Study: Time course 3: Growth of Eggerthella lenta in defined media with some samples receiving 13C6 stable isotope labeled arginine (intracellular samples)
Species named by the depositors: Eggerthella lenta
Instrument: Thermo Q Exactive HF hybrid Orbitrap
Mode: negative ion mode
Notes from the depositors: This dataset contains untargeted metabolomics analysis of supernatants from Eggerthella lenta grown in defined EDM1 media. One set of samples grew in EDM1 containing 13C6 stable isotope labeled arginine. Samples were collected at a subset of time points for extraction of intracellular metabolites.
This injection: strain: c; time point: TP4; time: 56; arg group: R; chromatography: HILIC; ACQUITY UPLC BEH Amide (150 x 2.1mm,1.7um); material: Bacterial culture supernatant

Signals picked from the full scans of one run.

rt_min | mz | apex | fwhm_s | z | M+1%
6.96 | 231.0127 | 1.7e4 | 4 | - | -
6.97 | 61.9883 | 1.3e5 | 4 | - | -
6.97 | 91.0197 | 5.1e4 | 17 | - | -
6.97 | 91.0003 | 1.9e4 | 13 | - | -
6.97 | 207.0512 | 1.4e4 | 24 | - | -
7.00 | 115.9167 | 6.3e4 | 4 | - | -
7.00 | 442.8130 | 3.3e4 | 10 | - | -
7.00 | 132.0124 | 3.2e4 | 9 | - | -
7.00 | 115.9270 | 2.7e4 | 5 | - | -
7.00 | 144.9162 | 2.6e4 | 8 | - | -
7.00 | 196.9470 | 2.2e4 | 8 | - | -
7.00 | 280.9085 | 1.7e4 | 15 | - | -
7.00 | 193.0700 | 1.6e4 | 13 | - | -
7.00 | 397.8342 | 1.5e4 | 6 | - | -
7.00 | 444.8126 | 1.5e4 | 8 | - | -
7.00 | 364.8700 | 1.3e4 | 9 | - | -
7.00 | 284.8516 | 1.2e4 | 11 | - | -
7.01 | 118.9307 | 8.1e4 | 9 | - | -
7.01 | 358.8515 | 5.1e4 | 9 | - | -
7.01 | 360.8515 | 2.5e4 | 8 | - | -
7.01 | 128.0617 | 1.7e4 | 17 | - | -
7.01 | 115.9108 | 1.6e4 | 5 | - | -
7.01 | 201.8902 | 1.2e4 | 8 | - | -
7.01 | 108.9021 | 1.1e4 | 7 | - | -
7.03 | 200.8900 | 8.0e4 | 9 | - | -
7.03 | 145.9498 | 6.9e4 | 9 | - | -
7.03 | 105.9894 | 4.1e4 | 17 | - | -
7.03 | 120.9278 | 2.8e4 | 9 | - | -
7.03 | 135.9210 | 1.5e4 | 6 | - | -
7.03 | 156.0304 | 1.5e4 | 12 | - | -
7.03 | 215.9740 | 1.3e4 | 9 | - | -
7.03 | 218.9637 | 1.2e4 | 8 | - | -
7.03 | 118.9182 | 1.1e4 | 6 | - | -
7.04 | 162.9399 | 3.7e4 | 8 | - | -
7.04 | 329.8105 | 3.3e4 | 7 | - | -
7.04 | 172.9580 | 3.2e4 | 8 | - | -
7.04 | 362.8480 | 1.4e4 | 7 | - | -
7.04 | 92.9290 | 1.3e4 | 7 | - | -
7.05 | 115.8966 | 1.2e5 | 10 | - | -
7.05 | 172.8679 | 1.2e4 | 7 | - | -
7.06 | 276.8902 | 2.2e4 | 9 | - | -
7.06 | 114.0197 | 1.6e4 | 12 | - | -
7.06 | 326.8161 | 1.5e4 | 15 | - | -
7.06 | 115.5701 | 1.4e4 | 11 | 3 | 36
7.06 | 215.8687 | 1.1e4 | 5 | - | -
7.07 | 132.8679 | 8.1e4 | 8 | - | -
7.07 | 100.9142 | 6.5e4 | 5 | - | -
7.07 | 96.9697 | 6.1e4 | 8 | - | -
7.07 | 217.8802 | 3.5e4 | 12 | - | -
7.07 | 190.8612 | 2.4e4 | 12 | - | -
7.07 | 180.9310 | 2.2e4 | 14 | - | -
7.07 | 170.8709 | 2.0e4 | 17 | - | -
7.07 | 164.8976 | 1.8e4 | 4 | - | -
7.07 | 348.8220 | 1.5e4 | 8 | - | -
7.07 | 147.9472 | 1.3e4 | 13 | - | -
7.07 | 104.9539 | 1.3e4 | 7 | - | -
7.07 | 82.9720 | 1.2e4 | 18 | - | -
7.07 | 135.0107 | 1.2e4 | 9 | - | -
7.08 | 328.8103 | 1.7e5 | 7 | - | -
7.08 | 330.8085 | 2.6e4 | 7 | - | -
7.08 | 336.8593 | 1.4e4 | 3 | - | -
7.08 | 126.8811 | 1.1e4 | 5 | - | -
7.10 | 160.8421 | 1.1e4 | 5 | - | -
7.11 | 116.9064 | 3.3e4 | 5 | - | -
7.12 | 201.9578 | 1.4e4 | 4 | - | -
7.13 | 276.0178 | 1.3e5 | 5 | - | -
7.13 | 213.0099 | 1.1e5 | 2 | - | -
7.13 | 232.9317 | 9.2e4 | 5 | 1 | 18
7.13 | 230.0127 | 5.3e4 | 3 | - | -
7.13 | 229.9374 | 5.0e4 | 5 | - | -
7.13 | 274.8908 | 4.4e4 | 37 | - | -
7.13 | 183.9343 | 4.2e4 | 10 | - | -
7.13 | 91.0063 | 4.0e4 | 4 | - | -
7.13 | 275.0101 | 3.2e4 | 5 | - | -
7.13 | 255.9271 | 2.7e4 | 5 | - | -
7.13 | 363.1078 | 2.1e4 | 2 | - | -
7.13 | 248.9220 | 2.1e4 | 9 | - | -
7.13 | 219.9502 | 1.9e4 | 14 | - | -
7.13 | 315.9383 | 1.9e4 | 7 | - | -
7.13 | 308.9979 | 1.7e4 | 2 | - | -
7.13 | 321.0155 | 1.6e4 | 3 | - | -
7.13 | 361.9798 | 1.6e4 | 6 | - | -
7.13 | 133.9237 | 1.5e4 | 26 | - | -
7.13 | 271.9213 | 1.3e4 | 5 | - | -
7.13 | 173.8842 | 1.1e4 | 32 | - | -
7.14 | 177.9032 | 1.6e5 | 32 | - | -
7.14 | 98.0248 | 1.1e5 | 295 | - | -
7.14 | 278.0180 | 6.0e4 | 5 | - | -
7.14 | 90.9878 | 5.2e4 | 22 | - | -
7.14 | 236.9530 | 4.7e4 | 9 | - | -
7.14 | 272.8205 | 4.5e4 | 14 | 1 | 28
7.14 | 233.9304 | 3.5e4 | 12 | - | -
7.14 | 419.8529 | 2.2e4 | 13 | - | -
7.14 | 84.9387 | 2.0e4 | 17 | - | -
7.14 | 188.9419 | 2.0e4 | 2 | - | -
7.14 | 245.8752 | 1.4e4 | 9 | - | -
7.14 | 221.9028 | 1.3e4 | 3 | - | -
7.14 | 85.9997 | 1.2e4 | 17 | - | -
7.15 | 132.9235 | 9.5e4 | 35 | - | -
7.15 | 202.9291 | 4.6e4 | 23 | - | -
